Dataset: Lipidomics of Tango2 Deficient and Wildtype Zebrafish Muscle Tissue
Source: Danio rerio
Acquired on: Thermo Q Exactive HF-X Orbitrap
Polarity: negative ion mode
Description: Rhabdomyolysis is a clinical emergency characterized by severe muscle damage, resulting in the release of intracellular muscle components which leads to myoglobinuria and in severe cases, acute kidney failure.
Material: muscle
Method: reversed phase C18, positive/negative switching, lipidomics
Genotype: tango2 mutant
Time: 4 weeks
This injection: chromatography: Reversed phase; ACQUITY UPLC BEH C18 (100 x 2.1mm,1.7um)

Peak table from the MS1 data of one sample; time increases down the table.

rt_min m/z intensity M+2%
10.50 782.5729 3.1e6 -
10.50 745.6120 9.6e5 -
10.50 594.5122 6.9e5 -
10.50 883.5386 6.3e5 -
10.50 450.3000 6.2e5 -
10.52 1502.0622 2.2e6 -
10.52 1494.0936 1.8e6 -
10.52 1474.0893 1.5e6 -
10.52 1490.0659 1.5e6 -
10.52 1486.0898 1.1e6 -
10.52 288.2927 1.0e6 -
10.52 1507.0952 1.0e6 -
10.52 1498.0877 9.6e5 -
10.52 828.5214 9.5e5 -
10.52 604.5096 8.9e5 -
10.52 303.2332 8.5e5 -
10.52 436.2841 7.6e5 -
10.54 848.5473 3.2e6 -
10.54 621.5848 3.1e6 -
10.54 763.6017 2.6e6 -
10.54 846.6035 2.3e6 -
10.54 703.5787 2.3e6 -
10.54 614.5382 2.1e6 -
10.54 1500.1034 1.4e6 -
10.54 1463.0942 8.6e5 -
10.54 813.5482 7.5e5 -
10.56 754.5786 1.7e6 -
10.56 736.5312 1.6e6 -
10.56 700.5014 1.0e6 -
10.58 672.4992 1.6e6 -
10.58 747.6047 9.7e5 -
10.58 1535.1254 7.9e5 -
10.58 1569.1070 7.0e5 -
10.60 875.5676 1.8e6 -
10.60 684.4998 9.8e5 -
10.60 459.1518 9.0e5 -
10.60 807.6267 8.7e5 -
10.60 648.0474 7.4e5 -
10.60 431.1205 6.8e5 -
10.62 1644.1642 3.1e6 -
